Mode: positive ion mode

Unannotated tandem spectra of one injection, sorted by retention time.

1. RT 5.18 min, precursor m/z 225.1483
m/z	int [%]
85.0284	58
99.0439	100
107.0854	40
109.0646	32
121.1010	19
123.0802	28
123.1166	52
149.0959	22
167.1065	41
179.1063	24
183.1377	40
207.1021	16
207.1376	65
225.1477	35

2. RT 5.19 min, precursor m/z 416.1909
m/z	int [%]
271.1331	28
289.1433	35
303.1223	38
307.1540	25
317.1381	60
321.1331	52
335.1486	66
345.1328	32
349.1284	29
353.1597	51
363.1439	81
367.1387	27
381.1545	100
399.1663	36

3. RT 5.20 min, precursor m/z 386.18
m/z	int [%]
182.1174	22
245.1166	21
259.1322	30
277.1429	23
287.1273	42
291.1226	24
305.1378	64
315.1218	22
323.1484	35
333.1326	70
333.1695	31
351.1435	100
351.1808	20
369.1543	50

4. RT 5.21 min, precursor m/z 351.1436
m/z	int [%]
119.0852	25
157.1008	24
173.0955	24
217.1220	23
241.1218	32
259.1312	27
287.1281	53
287.1635	29
305.1382	33
315.1221	26
315.1584	34
333.1336	45
333.1702	36
351.1430	100

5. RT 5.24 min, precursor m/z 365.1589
m/z	int [%]
135.0801	26
171.1167	26
199.1117	29
241.1223	33
255.1379	34
259.1308	30
273.1487	27
283.1327	38
301.1433	65
319.1540	44
329.1380	42
333.1429	26
347.1504	63
365.1593	100

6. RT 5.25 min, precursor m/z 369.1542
m/z	int [%]
109.0648	50
173.0957	53
199.1112	54
217.1222	56
231.1367	52
245.1160	62
259.1320	63
273.1121	50
287.1273	82
305.1378	100
315.1215	57
333.1322	91
333.1696	51
351.1413	91

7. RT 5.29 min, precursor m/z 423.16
m/z	int [%]
95.0492	26
109.0646	30
157.1013	25
215.1068	25
229.1222	27
299.1275	29
313.1423	33
341.1382	42
341.1752	32
359.1493	51
387.1368	31
387.1861	35
405.1495	52
423.1561	100

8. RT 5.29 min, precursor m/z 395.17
m/z	int [%]
173.0961	34
229.1219	39
243.1375	33
253.1228	34
257.1161	32
267.1371	34
271.1323	47
285.1479	49
313.1427	58
331.1537	66
359.1484	72
377.1591	81
378.1567	34
395.1689	100

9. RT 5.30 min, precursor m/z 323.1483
m/z	int [%]
161.0958	29
171.1164	29
175.1112	28
199.1116	28
217.1217	43
231.1370	35
245.1161	34
259.1325	59
277.1430	39
287.1270	41
287.1631	28
291.1318	37
305.1383	65
323.1489	100

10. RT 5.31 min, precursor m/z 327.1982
m/z	int [%]
81.0699	18
97.0106	26
111.0262	28
131.0853	20
141.0366	48
145.1010	24
159.1166	18
173.0627	21
201.1636	18
235.1519	18
241.1254	18
277.1621	24
309.1886	36
327.1997	100

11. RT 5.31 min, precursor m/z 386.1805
m/z	int [%]
245.1165	21
259.1325	30
277.1429	24
287.1272	40
291.1220	30
305.1374	57
315.1221	21
323.1482	44
333.1324	48
333.1689	25
337.1276	23
351.1432	100
351.1807	21
369.1537	50

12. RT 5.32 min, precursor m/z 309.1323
m/z	int [%]
117.0908	51
157.1010	45
161.0962	43
189.0903	45
199.1114	44
203.1062	65
217.1219	69
231.1004	53
245.1164	81
263.1264	66
273.1120	46
291.1237	92
291.1596	46
309.1327	100

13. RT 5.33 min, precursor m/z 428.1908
m/z	int [%]
283.1320	27
287.1271	25
301.1429	41
315.1223	30
329.1374	42
333.1327	27
347.1483	64
351.1438	25
357.1321	29
365.1591	41
375.1429	62
375.1812	31
393.1535	100
411.1642	46

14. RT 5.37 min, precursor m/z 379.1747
m/z	int [%]
99.0439	43
145.1011	26
157.1012	26
255.1375	30
269.1532	30
297.1481	36
315.1221	28
315.1586	61
333.1324	28
333.1700	37
343.1536	56
361.1270	39
361.1651	69
379.1758	100

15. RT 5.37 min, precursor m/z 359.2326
m/z	int [%]
85.0396	10
105.0698	9
107.0853	17
122.0962	15
133.1010	20
135.0802	18
149.0960	25
161.0958	21
164.1068	17
176.1066	14
178.1223	8
196.1328	10
205.1334	71
359.2332	100

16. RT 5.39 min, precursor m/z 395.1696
m/z	int [%]
119.0854	33
187.1117	35
229.1216	34
243.1378	37
271.1326	42
285.1482	46
299.1269	33
313.1424	55
317.1381	41
331.1537	62
349.1651	39
359.1487	70
377.1593	71
395.1698	100

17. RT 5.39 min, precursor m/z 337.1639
m/z	int [%]
121.1010	36
139.1116	37
157.1010	33
171.1167	33
217.1218	31
231.1371	34
245.1530	32
259.1313	30
273.1480	58
291.1584	32
301.1428	50
319.1171	31
319.1540	81
337.1651	100

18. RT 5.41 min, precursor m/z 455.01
m/z	int [%]
81.0335	42
91.0210	11
105.0696	12
127.0387	34
139.0303	30
140.0384	28
141.0276	10
145.0315	10
153.0544	25
201.0580	19
220.9545	100
388.9964	16
437.0003	28
455.0106	23

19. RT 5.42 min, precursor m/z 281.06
m/z	int [%]
143.0728	13
161.0958	2
175.1113	3
179.0702	2
203.1058	3
217.1220	5
221.1154	2
221.9910	100
222.1487	5
235.1320	4
245.1166	2
263.1280	5
264.1595	3
266.0229	2

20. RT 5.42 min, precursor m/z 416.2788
m/z	int [%]
138.1275	5
162.1275	4
176.1430	3
177.1509	5
178.1587	4
188.1431	4
190.1586	20
274.2158	22
335.1484	3
363.1433	3
380.2579	4
381.1531	4
398.2685	37
416.2801	100

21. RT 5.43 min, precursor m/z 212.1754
m/z	int [%]
110.0964	2
152.1432	44
170.1537	100
212.1756	80

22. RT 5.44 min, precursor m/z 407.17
m/z	int [%]
107.0854	28
135.0803	39
255.1377	26
269.1530	26
283.1325	29
297.1478	32
325.1425	44
343.1536	53
361.1654	28
371.1463	39
375.1442	28
389.1593	61
389.2023	41
407.1689	100

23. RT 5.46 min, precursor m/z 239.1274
m/z	int [%]
105.0697	5
107.0855	6
119.0854	6
133.1010	11
137.0959	7
139.0751	16
151.1114	6
161.0958	8
175.1115	5
179.1063	16
193.1219	8
196.1329	7
221.1172	10
239.1272	100

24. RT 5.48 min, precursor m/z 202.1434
m/z	int [%]
79.0543	7
81.0699	3
83.0855	11
93.0698	5
97.1011	36
107.0854	31
124.1119	10
125.0959	53
135.0802	27
142.1224	14
152.1068	10
153.0908	22
170.1173	100
171.1010	3

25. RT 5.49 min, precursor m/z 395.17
m/z	int [%]
157.1010	34
171.1167	35
215.1071	35
229.1217	39
271.1326	43
285.1479	50
299.1270	38
313.1426	66
331.1537	82
341.1377	35
349.1640	36
359.1485	68
377.1596	88
395.1692	100

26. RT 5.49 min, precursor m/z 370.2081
m/z	int [%]
89.0596	13
208.1189	100
229.1221	5
243.1373	7
250.1298	6
271.1316	8
275.1268	5
289.1418	16
307.1519	11
317.1367	13
335.1101	7
335.1469	24
353.1575	18
370.2054	95

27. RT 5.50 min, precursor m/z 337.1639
m/z	int [%]
157.1010	39
159.1167	36
171.1166	35
173.0957	36
213.1268	36
217.1220	36
255.1377	37
259.1315	37
273.1479	71
291.1584	36
301.1426	66
319.1172	35
319.1539	92
337.1647	100

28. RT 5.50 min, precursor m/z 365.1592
m/z	int [%]
173.0956	27
199.1114	27
213.1266	26
241.1219	36
255.1375	34
259.1314	27
273.1481	32
283.1324	41
301.1428	59
319.1537	39
329.1375	42
329.1743	28
347.1489	64
365.1584	100

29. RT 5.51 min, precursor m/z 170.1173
m/z	int [%]
79.0543	43
81.0699	16
83.0855	65
86.0600	13
93.0698	17
97.1010	100
100.1119	17
107.0854	92
124.1119	51
125.0959	93
135.0802	42
142.1224	30
153.0908	18
170.1172	65

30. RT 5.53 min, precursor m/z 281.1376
m/z	int [%]
151.0752	32
175.1114	22
179.0700	71
197.0805	62
203.1063	20
207.0649	20
217.1222	28
235.1322	30
245.1168	19
263.1275	51
263.1637	39
264.2316	48
266.0229	23
281.1374	100
